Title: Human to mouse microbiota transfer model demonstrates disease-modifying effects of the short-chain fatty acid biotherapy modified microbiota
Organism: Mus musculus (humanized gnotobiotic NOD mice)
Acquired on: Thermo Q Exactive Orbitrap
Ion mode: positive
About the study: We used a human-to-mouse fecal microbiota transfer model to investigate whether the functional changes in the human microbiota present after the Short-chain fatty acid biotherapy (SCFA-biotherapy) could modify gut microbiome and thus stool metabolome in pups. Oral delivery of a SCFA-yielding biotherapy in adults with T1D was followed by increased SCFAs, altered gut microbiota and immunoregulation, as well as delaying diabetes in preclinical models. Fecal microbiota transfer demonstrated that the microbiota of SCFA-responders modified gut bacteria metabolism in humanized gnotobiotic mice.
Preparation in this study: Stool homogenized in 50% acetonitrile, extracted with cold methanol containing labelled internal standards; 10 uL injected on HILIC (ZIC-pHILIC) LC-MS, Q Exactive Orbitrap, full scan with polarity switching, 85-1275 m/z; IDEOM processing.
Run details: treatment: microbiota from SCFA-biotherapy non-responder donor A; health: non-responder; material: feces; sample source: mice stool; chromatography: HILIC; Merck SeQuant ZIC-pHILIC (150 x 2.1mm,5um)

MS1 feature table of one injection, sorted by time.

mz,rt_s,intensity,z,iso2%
271.1535,298,1.3e6,-,-
341.1947,298,1.3e6,-,-
359.1607,298,1.3e6,-,-
382.1982,298,1.3e6,-,-
360.1581,298,1.3e6,-,-
237.1488,298,1.2e6,-,-
361.1979,298,1.2e6,-,-
573.3242,298,1.2e6,-,-
437.1940,298,1.2e6,-,-
520.2762,298,1.2e6,-,-
356.1885,298,1.1e6,-,-
318.1341,298,1.1e6,-,-
389.2703,298,1.1e6,-,-
428.2365,298,1.1e6,-,-
263.1407,299,3.3e6,-,-
271.1660,299,3.1e6,-,-
425.1921,299,2.9e6,-,-
395.1813,299,2.9e6,-,-
409.2219,299,2.8e6,-,-
336.1926,299,2.8e6,-,-
467.2506,299,2.4e6,-,-
535.2749,299,2.3e6,-,-
496.3052,299,2.3e6,-,-
442.1967,299,2.1e6,-,-
389.2016,299,2.0e6,-,-
424.2074,299,1.9e6,-,-
415.2185,299,1.8e6,-,-
290.1967,299,1.8e6,-,-
365.1713,299,1.8e6,-,-
425.2402,299,1.7e6,-,-
307.1662,299,1.7e6,-,-
299.1613,299,1.6e6,-,-
289.1783,299,1.6e6,-,-
394.1970,299,1.5e6,-,-
429.2370,299,1.5e6,-,-
431.1836,299,1.5e6,-,-
346.2226,299,1.5e6,-,-
432.2137,299,1.4e6,-,-
245.1387,299,1.4e6,-,-
323.1979,299,1.4e6,-,-
358.2222,299,1.4e6,-,-
267.1593,299,1.4e6,-,-
458.2740,299,1.3e6,-,-
137.0964,299,1.3e6,-,-
420.2598,299,1.3e6,-,-
423.2236,299,1.2e6,-,-
445.1993,299,1.1e6,-,-
281.1748,299,1.1e6,-,-
391.2097,300,5.3e6,-,-
378.2489,300,2.9e6,-,-
347.1597,300,2.7e6,-,-
460.2547,300,2.1e6,-,-
358.1981,300,1.9e6,-,-
227.1282,300,1.9e6,-,-
427.2319,300,1.7e6,-,-
349.1754,300,1.6e6,-,-
314.1730,300,1.5e6,-,-
407.1820,300,1.5e6,-,-
273.1697,300,1.5e6,-,-
420.1661,300,1.3e6,-,-
479.2496,300,1.2e6,-,-
275.1613,300,1.2e6,-,-
444.2111,300,1.1e6,-,-
303.1925,300,1.1e6,-,-
417.1680,300,1.1e6,-,-
379.3060,300,1.1e6,-,-
479.2139,301,3.6e6,-,-
222.1128,301,2.7e6,-,-
322.1773,301,2.1e6,-,-
293.1501,301,1.9e6,-,-
380.2644,301,1.7e6,-,-
363.2375,301,1.6e6,-,-
298.1770,301,1.6e6,-,-
491.2462,301,1.5e6,-,-
351.1921,301,1.5e6,-,-
381.1664,301,1.4e6,-,-
361.2209,301,1.1e6,-,-
421.2023,301,1.1e6,-,-
279.1344,301,5.5e6,-,-
326.1734,301,3.4e6,-,-
389.1708,301,2.8e6,-,-
337.1767,301,2.3e6,-,-
408.2127,301,2.2e6,-,-
379.1867,301,1.4e6,-,-
431.2151,301,1.4e6,-,-
342.1909,301,1.2e6,-,-
340.1879,302,2.1e6,-,-
518.2608,302,1.8e6,-,-
507.2828,302,1.2e6,-,-
442.3164,303,3.4e6,-,-
352.1762,303,2.3e6,-,-
209.1178,303,2.2e6,-,-
414.1552,303,1.6e6,-,-
409.1973,303,1.3e6,-,-
362.1617,303,1.2e6,-,-
453.2360,303,1.1e6,-,-
317.1503,303,1.1e6,-,-
394.1495,304,2.6e6,-,-
269.1503,304,2.3e6,-,-
325.1402,304,1.9e6,-,-
